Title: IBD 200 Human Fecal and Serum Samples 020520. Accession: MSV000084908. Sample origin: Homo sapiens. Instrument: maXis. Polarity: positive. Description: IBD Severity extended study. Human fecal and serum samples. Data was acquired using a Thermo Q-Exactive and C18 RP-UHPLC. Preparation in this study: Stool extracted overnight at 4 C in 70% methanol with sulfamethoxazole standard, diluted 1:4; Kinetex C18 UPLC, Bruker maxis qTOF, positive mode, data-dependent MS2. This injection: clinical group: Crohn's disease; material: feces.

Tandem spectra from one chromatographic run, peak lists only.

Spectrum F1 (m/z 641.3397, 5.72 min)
#;M/Z;height
1;140.068;4
2;180.107;6
3;195.098;5
4;212.067;13
5;224.065;75
6;225.068;18
7;249.157;4
8;283.108;4
9;315.170;16
10;335.132;4
11;337.151;100
12;338.153;26
13;349.149;19
14;350.150;10
15;352.174;4
16;355.157;6
17;378.172;4
18;496.239;8
19;621.321;13
20;622.332;4
21;638.324;4
22;639.325;6

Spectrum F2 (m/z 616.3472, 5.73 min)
#;M/Z;height
1;180.102;9
2;202.085;19
3;315.168;100
4;316.170;12
5;325.153;4
6;327.167;43
7;328.171;10

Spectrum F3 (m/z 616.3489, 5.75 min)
#;M/Z;height
1;180.101;6
2;202.083;19
3;315.167;100
4;316.169;8
5;325.162;5
6;327.170;38
7;328.175;13
8;492.208;3
9;601.448;3
10;613.319;6

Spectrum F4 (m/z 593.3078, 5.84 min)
#;M/Z;height
1;146.060;12
2;180.101;100
3;181.105;6
4;182.162;5
5;210.147;5
6;236.104;11
7;282.116;5
8;578.358;5

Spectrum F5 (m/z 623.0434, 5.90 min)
#;M/Z;height
1;331.953;9
2;351.960;5
3;353.951;4
4;393.969;16
5;413.977;13
6;415.973;14
7;455.989;23
8;475.992;24
9;477.989;34
10;540.006;100
11;541.008;10
12;558.018;33

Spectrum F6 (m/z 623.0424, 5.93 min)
#;M/Z;height
1;289.944;5
2;331.955;9
3;351.959;6
4;393.970;15
5;413.975;10
6;415.972;14
7;455.988;15
8;457.985;6
9;475.992;19
10;477.989;33
11;540.006;100
12;541.007;12
13;558.017;29

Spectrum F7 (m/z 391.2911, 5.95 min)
#;M/Z;height
1;93.070;11
2;95.087;14
3;105.069;28
4;107.085;24
5;109.101;18
6;119.084;19
7;121.101;16
8;131.086;13
9;133.100;27
10;143.086;13
11;145.101;100
12;146.104;10
13;147.116;28
14;149.132;37
15;159.116;17
16;161.133;15
17;173.131;16
18;185.133;15
19;199.146;41
20;201.165;23
21;213.162;25
22;215.180;19
23;227.143;11
24;227.179;21
25;309.257;92
26;310.259;25
27;337.252;20
28;355.262;42

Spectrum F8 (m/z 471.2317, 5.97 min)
#;M/Z;height
1;80.947;17
2;82.945;14
3;83.051;4
4;93.070;3
5;121.062;3
6;121.103;5
7;123.041;11
8;123.078;3
9;135.115;4
10;149.133;5
11;157.020;4
12;159.122;3
13;411.217;5
14;413.264;14
15;414.276;5
16;429.230;4
17;430.239;3
18;435.249;100
19;436.250;27
20;437.257;6
21;447.245;6

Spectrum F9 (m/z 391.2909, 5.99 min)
#;M/Z;height
1;95.086;12
2;105.071;12
3;107.086;28
4;109.101;17
5;121.102;21
6;123.080;11
7;131.086;17
8;133.101;20
9;135.116;12
10;145.101;100
11;147.115;13
12;149.133;40
13;159.116;29
14;161.132;15
15;185.134;15
16;199.146;40
17;201.163;37
18;213.166;17
19;215.176;18
20;223.150;11
21;227.146;16
22;227.177;24
23;245.155;15
24;309.257;83
25;310.263;25
26;319.243;14
27;337.251;25
28;355.260;38

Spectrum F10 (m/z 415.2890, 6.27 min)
#;M/Z;height
1;91.053;5
2;95.087;15
3;105.067;9
4;119.086;9
5;121.102;7
6;135.113;4
7;145.097;4
8;147.115;4
9;155.044;4
10;160.118;4
11;175.151;6
12;195.138;4
13;215.187;4
14;221.156;4
15;237.184;6
16;247.174;5
17;263.201;4
18;275.204;9
19;357.278;23
20;358.276;7
21;395.225;7
22;396.227;8
23;413.235;14
24;415.283;100

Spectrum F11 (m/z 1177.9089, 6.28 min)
#;M/Z;height
1;357.277;97
2;358.281;21
3;359.276;4
4;375.290;55
5;376.290;12
6;377.297;6
7;393.308;10
8;394.304;6
9;555.305;3
10;767.589;12
11;768.582;5
12;785.500;4
13;785.593;100
14;786.601;60
15;787.599;22

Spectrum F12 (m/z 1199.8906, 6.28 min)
#;M/Z;height
1;415.281;91
2;416.287;19
3;417.286;4
4;433.289;7
5;807.578;100
6;808.580;66
7;809.581;16
